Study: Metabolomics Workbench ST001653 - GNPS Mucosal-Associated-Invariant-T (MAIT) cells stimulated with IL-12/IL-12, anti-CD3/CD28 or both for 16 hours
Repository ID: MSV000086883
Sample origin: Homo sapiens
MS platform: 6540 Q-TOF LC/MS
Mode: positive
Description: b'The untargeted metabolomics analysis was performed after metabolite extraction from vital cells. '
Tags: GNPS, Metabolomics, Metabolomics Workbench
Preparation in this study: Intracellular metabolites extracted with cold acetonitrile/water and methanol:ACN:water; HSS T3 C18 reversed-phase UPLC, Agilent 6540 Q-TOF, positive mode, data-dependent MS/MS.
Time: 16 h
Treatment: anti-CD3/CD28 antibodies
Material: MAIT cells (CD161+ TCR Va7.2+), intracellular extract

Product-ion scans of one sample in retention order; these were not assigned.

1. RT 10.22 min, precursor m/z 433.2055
433.202 100
372.176 26
411.687 18
164.070 14
265.006 13
271.102 12
80.946 12
242.878 12
299.952 9
260.936 8

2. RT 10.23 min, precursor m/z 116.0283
60.986 100
74.931 71

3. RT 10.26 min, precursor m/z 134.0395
75.001 100
64.927 70
60.986 67
92.900 65
80.062 37
86.018 37
121.087 36
92.021 19
102.012 19
119.033 11

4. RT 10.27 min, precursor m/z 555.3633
84.042 100
416.898 81
97.027 71
510.711 46
496.777 39
216.124 38
110.095 30
550.876 27
488.258 22
362.004 21

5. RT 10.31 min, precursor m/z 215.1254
215.125 100
155.068 5
123.079 4
111.960 4
152.979 3
71.049 3
140.914 3
116.931 3
113.985 3
106.027 2

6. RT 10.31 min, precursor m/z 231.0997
84.959 100
172.933 100
191.029 97
182.934 80
147.043 63
85.065 53
70.978 51
156.952 17
190.887 16
157.140 15

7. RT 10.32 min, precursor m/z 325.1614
325.163 100
263.121 38
254.871 35
74.057 30
197.126 28
290.174 27
307.169 25
233.831 23
153.068 23
307.146 23

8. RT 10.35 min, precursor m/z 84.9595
82.911 100

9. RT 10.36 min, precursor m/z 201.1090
102.090 100
185.133 69
84.959 44
108.042 39
62.059 39
146.052 37
103.052 34
88.978 33
113.963 31
162.995 29

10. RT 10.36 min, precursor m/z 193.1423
135.087 100
84.960 90
104.957 89
149.093 52
60.053 48
118.918 36
101.022 35
109.957 29
122.973 27
124.158 25

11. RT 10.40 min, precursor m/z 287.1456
287.146 100
273.982 13
202.108 13
126.088 13
172.858 12
181.072 11
140.139 10
185.915 10
102.089 9
177.066 8

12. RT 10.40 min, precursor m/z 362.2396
362.239 100
143.093 45
84.079 29
84.959 22
96.057 18
249.071 18
192.954 17
114.054 14
311.829 12
331.191 11

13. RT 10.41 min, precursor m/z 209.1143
119.060 100
120.951 66
152.979 62
95.047 57
145.064 34
99.042 31
84.103 30
111.889 26
104.958 6
111.910 5

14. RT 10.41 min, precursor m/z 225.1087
124.072 100
74.930 79
193.085 63
112.968 58
109.062 46
184.981 40
90.977 28
143.078 28
157.872 17
125.938 14

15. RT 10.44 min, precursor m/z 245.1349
62.982 100
73.027 92
128.962 84
202.117 72
245.133 71
213.108 68
116.014 65
139.004 55
157.965 47
189.934 46

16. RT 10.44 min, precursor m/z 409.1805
409.183 100
355.927 77
193.106 76
324.906 68
189.039 67
378.811 61
245.147 59
214.911 47
367.170 47
321.135 46

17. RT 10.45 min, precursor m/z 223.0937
111.041 100
176.106 86
93.973 69
147.909 58
149.021 58
137.963 54
62.060 45
101.058 38
98.947 36
84.958 35

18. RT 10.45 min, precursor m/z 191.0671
84.960 100
67.087 87
91.020 68
109.100 49
171.114 27
155.023 15
91.040 13
124.136 13
85.005 7

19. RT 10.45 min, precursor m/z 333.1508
333.151 100
83.084 85
243.796 70
176.088 63
209.045 59
257.133 51
302.190 49
136.070 21
262.063 18
194.967 17

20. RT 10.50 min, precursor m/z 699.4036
699.402 100
90.974 17
284.186 12
194.018 9
563.756 9
285.181 8
532.062 8
84.081 5
522.143 5
527.779 5

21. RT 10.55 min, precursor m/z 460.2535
159.064 100
246.134 75
460.254 69
216.121 50
108.040 46
145.051 42
102.086 38
158.116 37
166.057 36
408.057 32

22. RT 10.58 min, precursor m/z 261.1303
261.130 100
190.085 29
202.157 23
122.079 20
110.977 16
84.079 14
123.117 12
134.037 12
180.919 11
178.870 9

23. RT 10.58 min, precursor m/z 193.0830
111.077 100
122.965 32
109.957 29
91.053 27
134.942 24
152.977 12
111.124 8
153.183 7

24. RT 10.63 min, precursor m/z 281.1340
225.108 100
198.928 79
84.959 74
185.130 61
224.885 59
89.060 56
179.014 52
260.176 43
141.141 39
209.074 38

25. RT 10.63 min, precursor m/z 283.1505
283.149 100
102.089 58
159.088 57
143.095 55
154.064 47
155.012 47
140.960 45
139.033 42
202.103 38
140.038 29

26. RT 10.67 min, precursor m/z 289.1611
289.161 100
90.974 69
202.109 42
247.079 26
272.907 26
160.129 26
203.871 21
159.959 16
261.801 11
259.726 10

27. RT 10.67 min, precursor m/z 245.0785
110.074 100
109.980 87
126.055 78
106.082 78
202.118 71
198.912 32
168.015 22
230.221 12
106.127 9
126.095 7

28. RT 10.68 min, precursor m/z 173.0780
96.960 100
122.095 54
65.037 54
131.927 34
92.011 33
90.901 20
87.072 18
92.896 17
122.129 6
131.064 4

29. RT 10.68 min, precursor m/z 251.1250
143.042 100
111.080 62
180.861 52
72.079 52
100.930 45
207.097 40
165.054 33
113.936 30
191.036 28
163.041 11

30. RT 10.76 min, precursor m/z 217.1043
217.104 100
111.043 70
103.963 66
68.048 59
186.910 44
148.091 34
161.090 33
115.894 17
84.959 15
199.164 9

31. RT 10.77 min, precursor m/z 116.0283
75.001 100
60.986 28
68.003 17
75.111 13
75.634 11

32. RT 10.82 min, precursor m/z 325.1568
279.307 100
123.115 89
102.088 81
325.159 78
200.944 73
188.127 55
293.134 51
129.103 49
276.902 44
84.079 44

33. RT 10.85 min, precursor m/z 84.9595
63.927 100

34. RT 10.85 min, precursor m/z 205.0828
128.976 100
154.968 97
176.133 75
146.932 60
172.933 60
84.960 55
152.105 46
119.082 40
72.935 35
131.146 29

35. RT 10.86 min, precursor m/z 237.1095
113.014 100
181.083 86
116.069 51
92.049 45
96.043 39
179.106 31
99.963 27
122.121 13
181.137 6
179.132 5

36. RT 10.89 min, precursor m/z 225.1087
153.909 100
212.104 96
84.960 80
101.016 69
124.952 66
156.887 66
100.990 63
120.997 59
135.033 55
193.081 55

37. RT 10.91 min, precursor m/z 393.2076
393.204 100
87.042 52
309.158 38
258.095 38
346.131 37
276.121 28
145.062 24
80.928 24
324.786 21
272.046 20

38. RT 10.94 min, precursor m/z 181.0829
97.969 100
139.051 21
97.945 12
109.070 12
125.984 11
167.079 11
141.955 10
141.920 6

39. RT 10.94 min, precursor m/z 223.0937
142.965 100
130.076 80
82.013 69
136.925 67
137.096 60
138.965 60
96.936 60
80.047 59
207.852 50
147.080 49

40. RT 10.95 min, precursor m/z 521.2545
521.253 100
460.872 22
384.800 16
300.840 14
413.908 13
235.107 11
419.842 9
432.157 7
328.903 7
408.957 6

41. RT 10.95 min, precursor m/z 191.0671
152.900 100
104.955 72
146.049 66
133.925 63
156.969 42
170.911 32
152.925 18
156.978 16
131.982 14
123.021 11

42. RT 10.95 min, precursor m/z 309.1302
109.065 100
147.080 96
207.058 89
250.908 87
194.040 81
189.865 74
252.904 72
293.134 63
213.070 56
234.822 54

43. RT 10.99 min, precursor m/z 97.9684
72.938 100
80.970 52
66.046 39
81.043 33
72.981 4

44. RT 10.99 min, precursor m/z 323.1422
323.146 100
81.069 92
286.871 89
277.093 54
206.990 46
189.053 43
177.964 41
266.851 36
108.994 33
281.136 32

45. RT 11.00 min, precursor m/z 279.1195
82.071 100
93.067 79
279.117 74
121.083 72
84.080 60
179.038 57
78.922 52
263.125 50
241.901 47
202.104 43

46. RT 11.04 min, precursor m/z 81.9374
81.937 100
68.275 6

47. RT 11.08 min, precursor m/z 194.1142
97.997 100
135.042 79
137.025 77
85.944 64
122.970 62
136.928 60
179.036 44
176.849 17
130.044 11
137.058 9

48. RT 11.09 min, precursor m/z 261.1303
261.132 100
156.888 27
177.995 21
126.003 15
182.931 14
196.950 13
114.053 12
159.063 12
157.896 9
243.097 6

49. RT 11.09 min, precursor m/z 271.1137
192.885 100
188.036 81
139.040 70
145.049 67
137.068 65
118.083 60
72.935 52
83.974 49
156.887 48
124.120 46

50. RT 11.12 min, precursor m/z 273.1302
273.128 100
173.870 40
112.968 34
123.114 34
165.056 32
132.003 30
185.077 27
132.099 23
111.913 19
241.099 18

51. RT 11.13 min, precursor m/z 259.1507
259.151 100
128.941 16
85.029 15
85.064 14
170.081 9
153.061 7
172.063 7
69.031 6
134.952 6
100.040 5

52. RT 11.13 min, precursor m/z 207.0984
92.966 100
178.161 83
138.057 73
80.946 63
158.096 45
121.063 36
132.881 16
92.995 8
138.105 7

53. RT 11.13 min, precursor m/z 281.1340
265.137 100
202.105 93
281.132 50
164.053 42
192.864 42
221.823 39
89.057 31
212.943 28
187.015 27
192.952 26

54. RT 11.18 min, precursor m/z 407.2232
407.222 100
67.052 33
81.068 20
334.840 17
270.070 16
344.173 15
254.915 12
375.141 12
393.937 10
329.021 9

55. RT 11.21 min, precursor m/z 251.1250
126.057 100
181.068 61
165.969 44
149.024 43
84.956 33
136.062 32
78.052 30
154.806 20
180.101 19
102.091 18

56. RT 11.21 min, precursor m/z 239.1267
133.084 100
93.975 84
125.042 83
199.044 46
123.065 38
156.891 30
192.878 12
157.153 8
133.131 7
125.092 6

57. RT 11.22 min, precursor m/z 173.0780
73.001 100
88.012 87
92.949 75
97.988 58
97.961 57
156.098 52
173.075 45
90.903 38
129.021 34
96.957 21

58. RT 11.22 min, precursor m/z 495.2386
495.244 100
426.229 22
298.201 20
166.053 19
395.031 14
332.974 14
141.146 12
102.051 12
397.742 12
485.277 10

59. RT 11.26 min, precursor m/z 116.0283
72.814 100
88.830 82
63.996 82
75.223 65
71.951 42
110.482 38
100.396 25

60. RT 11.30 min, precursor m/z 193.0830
106.054 100
92.966 99
113.937 53
81.043 44
70.955 31
133.102 12
93.009 5
144.186 4

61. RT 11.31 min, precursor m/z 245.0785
206.912 100
72.080 51
189.969 50
118.918 48
213.040 19
230.174 19
241.088 18
183.013 18
230.189 10
206.959 8

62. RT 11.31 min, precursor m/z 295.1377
140.916 100
189.092 48
230.105 46
177.022 28
166.050 22
227.035 18
140.961 5
229.074 4

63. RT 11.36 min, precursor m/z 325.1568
80.948 100
210.106 72
99.043 61
101.058 61
212.887 59
307.150 40
121.061 37
293.135 37
325.162 36
123.042 35

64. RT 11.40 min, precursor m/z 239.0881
208.129 100
84.958 97
75.026 71
239.084 60
195.032 41
177.166 27
198.852 22
125.069 11
106.018 9
125.148 8

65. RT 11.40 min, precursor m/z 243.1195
185.038 100
243.116 73
69.069 71
160.990 69
160.893 55
94.976 52
220.807 49
208.900 46
84.973 35
112.048 28

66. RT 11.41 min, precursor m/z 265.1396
265.137 100
222.913 58
156.887 42
165.019 37
247.089 34
138.886 27
207.027 27
99.976 18
251.146 13
179.087 10

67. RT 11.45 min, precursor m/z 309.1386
277.141 100
80.947 98
243.143 89
246.889 80
141.957 76
155.071 71
136.061 69
233.857 68
143.090 63
252.907 44

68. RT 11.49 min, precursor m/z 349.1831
349.181 100
319.151 11
166.084 11
313.005 10
136.059 8
100.110 8
275.136 7
319.110 6
271.848 6
157.046 6

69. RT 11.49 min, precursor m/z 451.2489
451.248 100
338.872 28
361.795 17
250.143 11
352.759 11
159.043 10
280.937 9
298.201 8
298.127 5
212.242 5

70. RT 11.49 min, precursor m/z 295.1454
265.140 100
222.913 71
235.953 57
178.887 40
214.823 37
112.989 36
154.085 25
147.994 25
279.155 17
211.058 15

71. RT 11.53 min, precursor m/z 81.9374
76.487 100
81.936 28
79.216 25
76.532 9

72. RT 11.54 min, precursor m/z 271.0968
94.027 100
79.027 62
70.064 51
125.095 51
90.977 36
225.101 35
237.112 28
189.045 25
81.040 17
248.118 15

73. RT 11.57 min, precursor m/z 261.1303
261.130 100
214.859 24
146.983 13
73.082 11
153.050 11
110.071 10
145.048 10
130.078 8
131.027 7
163.118 6

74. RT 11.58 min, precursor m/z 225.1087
109.063 100
163.004 69
96.961 57
90.976 45
225.112 41
119.068 29
179.103 23
200.983 18
163.060 7
90.993 7

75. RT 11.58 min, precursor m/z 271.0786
197.077 100
198.929 95
227.101 62
271.075 57
189.925 41
227.942 37
152.906 37
185.016 33
241.105 30
125.058 28

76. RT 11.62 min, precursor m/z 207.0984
173.026 100
84.960 93
165.921 75
119.047 72
166.954 53
124.086 37
151.162 33
84.944 26
119.062 20
169.019 7

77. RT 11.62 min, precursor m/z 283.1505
283.152 100
236.023 42
89.058 36
143.094 31
111.079 29
265.140 28
123.040 24
109.062 22
74.930 20
111.003 18

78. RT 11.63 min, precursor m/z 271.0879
85.963 100
171.898 58
170.975 53
165.056 47
84.962 45
117.089 42
145.014 38
140.907 35
200.105 21
72.079 20

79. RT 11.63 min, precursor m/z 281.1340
89.059 100
126.971 39
265.139 34
168.865 30
192.921 28
212.945 23
152.023 19
198.929 19
109.061 17
135.093 17

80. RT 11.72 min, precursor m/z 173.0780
86.952 100
74.929 97
102.080 96
112.954 87
130.943 72
72.935 56
92.898 54
114.959 51
100.931 50
101.940 47

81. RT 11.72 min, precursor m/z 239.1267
133.087 100
149.028 74
108.080 58
151.021 37
82.936 22
203.116 20
73.018 13
151.037 13
223.809 8
108.111 6

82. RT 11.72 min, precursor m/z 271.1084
74.931 100
120.025 70
194.874 67
228.891 53
211.869 45
123.043 42
209.047 38
188.908 30
213.094 22
212.882 21

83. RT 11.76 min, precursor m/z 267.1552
267.153 100
113.961 95
165.089 43
144.993 42
228.968 36
235.115 34
72.937 33
150.911 32
109.065 30
206.918 30

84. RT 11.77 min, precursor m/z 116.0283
72.987 100
70.064 83
90.987 6

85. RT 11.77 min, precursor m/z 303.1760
303.178 100
110.971 52
90.976 40
221.879 36
154.025 27
67.056 23
123.115 19
271.120 18
128.086 15
220.946 8

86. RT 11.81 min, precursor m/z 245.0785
84.060 100
160.899 92
105.032 87
62.981 77
113.026 70
60.042 66
82.956 62
198.930 41
96.005 38
132.008 37

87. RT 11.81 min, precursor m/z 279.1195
279.119 100
110.057 61
198.928 56
193.957 50
176.995 50
173.096 48
208.167 28
145.047 22
175.103 22
125.002 21

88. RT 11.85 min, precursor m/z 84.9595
85.153 100
85.092 27
85.418 15

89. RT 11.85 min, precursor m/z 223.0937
137.964 100
138.091 82
79.054 71
91.979 69
116.921 65
135.009 55
190.958 45
156.889 43
84.961 38
140.999 24

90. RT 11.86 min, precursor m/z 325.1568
325.157 100
136.083 100
307.151 64
174.875 63
295.148 62
193.896 54
102.092 49
210.877 49
307.183 49
149.099 48

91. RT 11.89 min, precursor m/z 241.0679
162.920 100
84.959 91
197.113 70
118.918 57
69.043 52
162.901 33
163.004 29
84.977 20
116.999 19
128.102 18

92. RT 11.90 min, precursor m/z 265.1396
265.139 100
188.163 74
212.944 62
171.997 47
183.061 43
120.002 39
198.930 35
169.043 22
165.111 21
150.073 20

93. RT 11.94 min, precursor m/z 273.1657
273.168 100
87.100 38
134.040 28
90.978 17
115.039 12
156.078 9
82.978 9
69.073 9
134.061 7
120.932 5

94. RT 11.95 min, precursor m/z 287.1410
157.898 100
183.074 90
111.079 88
259.122 75
121.065 66
90.974 62
111.011 57
271.885 56
123.835 42
245.072 36

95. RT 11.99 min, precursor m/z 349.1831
349.181 100
84.082 21
287.019 17
82.943 17
125.094 16
90.975 16
274.818 14
145.015 14
331.145 9
258.132 8

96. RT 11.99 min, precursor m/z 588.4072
588.404 100
175.093 22
104.053 16
86.095 14
544.000 13
509.283 12
408.792 9
447.758 9
529.218 9
558.917 9

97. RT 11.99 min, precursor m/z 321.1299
250.834 100
321.128 90
289.137 72
235.039 58
81.070 47
258.168 41
190.845 37
164.986 32
305.142 31
265.140 29

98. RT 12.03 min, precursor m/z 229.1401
122.966 100
156.890 93
158.973 77
114.917 77
152.903 65
100.955 55
84.960 45
169.087 42
229.140 41
183.063 37

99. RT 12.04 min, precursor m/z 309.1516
153.090 100
148.064 68
70.063 68
222.915 47
80.948 42
291.151 41
265.144 40
231.044 27
293.136 24
291.118 19

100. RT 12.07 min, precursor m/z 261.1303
261.129 100
102.091 14
84.957 11
72.052 8
213.857 6
62.982 6
244.110 2
72.067 2
207.068 2
84.989 1
